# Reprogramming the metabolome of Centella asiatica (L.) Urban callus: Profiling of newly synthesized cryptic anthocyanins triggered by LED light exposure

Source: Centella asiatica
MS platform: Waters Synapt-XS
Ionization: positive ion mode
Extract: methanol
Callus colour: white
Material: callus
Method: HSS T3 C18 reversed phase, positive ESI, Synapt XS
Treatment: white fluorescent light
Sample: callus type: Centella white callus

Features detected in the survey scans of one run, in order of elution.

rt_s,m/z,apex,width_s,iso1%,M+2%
582,609.278,2.4e2,2,37,-
582,585.189,4.3e2,6,-,-
582,656.316,2.5e2,2,-,-
582,747.254,2.4e2,3,-,-
582,171.165,2.4e2,19,-,-
582,453.385,2.1e2,2,-,-
582,626.285,2.1e2,2,-,-
582,342.141,3.1e2,2,-,-
582,620.225,2.6e2,3,-,-
582,579.260,2.1e2,2,48,-
582,259.224,6.3e2,2,-,-
583,441.151,3.8e2,3,-,-
583,441.142,3.7e2,4,-,-
583,481.171,3.1e2,5,-,-
583,515.225,3.0e2,3,-,-
583,261.085,2.2e2,2,-,-
583,537.239,2.2e2,2,36,-
583,529.261,3.2e2,2,-,-
583,670.294,3.1e2,3,-,-
583,267.145,2.8e2,2,-,-
583,626.307,2.2e2,3,-,-
583,251.149,5.1e2,2,-,-
583,211.117,4.6e2,2,-,-
583,529.249,3.6e2,3,41,-
583,424.135,2.3e2,2,-,-
583,331.188,2.3e2,3,-,-
583,620.213,2.2e2,4,-,-
583,401.145,2.1e2,3,-,-
583,692.276,7.7e2,3,-,-
583,585.180,4.0e2,3,35,-
583,355.133,3.8e2,3,-,-
583,337.125,2.3e2,2,-,-
583,331.178,2.3e2,2,-,-
584,692.298,6.6e2,1,-,-
584,670.306,3.2e2,2,-,-
584,693.290,2.4e2,3,-,-
584,181.067,5.9e2,3,-,-
584,411.132,2.2e2,2,-,-
584,464.322,3.2e2,1,-,-
585,247.187,3.3e2,2,-,-
585,277.154,2.4e2,2,-,-
586,515.127,3.0e2,2,-,-
586,393.152,7.5e2,3,-,-
586,354.314,2.8e2,8,-,-
586,568.291,2.9e2,2,-,-
586,219.123,5.1e2,2,-,-
586,371.183,5.0e2,3,33,-
586,661.276,3.6e2,2,55,-
586,478.307,3.0e2,2,-,-
586,656.306,2.4e2,2,41,-
587,353.173,5.4e2,2,-,-
587,499.172,3.0e2,1,-,-
587,656.319,2.8e2,1,-,-
587,353.166,5.8e2,2,-,-
587,341.169,4.9e2,3,-,-
587,358.184,4.5e2,2,-,-
587,936.421,4.2e2,2,-,-
587,691.315,2.6e2,2,-,-
587,410.183,4.2e2,2,-,-
587,509.141,4.2e2,2,32,-
587,411.181,2.3e2,3,-,-
588,690.321,6.7e2,2,-,-
588,365.215,5.0e2,2,-,-
588,375.215,4.8e2,3,-,-
588,361.195,3.3e2,3,-,-
588,164.058,6.8e2,4,-,-
588,361.200,3.9e2,2,-,-
589,586.195,3.3e2,2,36,-
589,1043.316,2.7e2,3,64,-
589,1208.368,3.8e2,3,42,-
589,464.292,2.2e2,2,-,-
589,222.098,3.6e2,3,-,-
589,411.131,3.2e2,5,-,-
589,457.187,2.7e2,3,-,-
589,1367.410,2.3e2,2,-,-
589,509.133,2.1e2,1,-,-
590,765.236,2.6e2,3,-,-
590,621.219,3.8e2,5,-,-
590,261.085,7.5e2,4,-,-
590,424.135,6.9e2,4,18,-
590,747.236,2.6e2,4,-,-
591,625.175,4.2e2,5,-,-
591,620.216,7.6e2,5,-,-
591,605.198,4.4e2,1,30,-
591,688.302,4.1e2,3,-,-
591,737.309,3.3e2,3,48,-
591,313.134,2.8e2,2,-,-
591,402.222,3.1e2,4,-,-
592,690.322,5.1e2,3,-,-
592,747.247,2.4e2,3,-,-
592,690.313,4.4e2,3,-,-
592,721.340,3.4e2,3,48,27
592,690.337,3.0e2,3,53,-
592,480.277,3.1e2,2,-,-
592,371.181,2.5e2,2,-,-
593,457.183,7.3e2,3,-,-
593,290.114,6.4e2,3,26,-
593,365.192,5.2e2,2,24,-
593,371.187,3.6e2,3,-,-
593,419.225,3.9e2,2,-,-
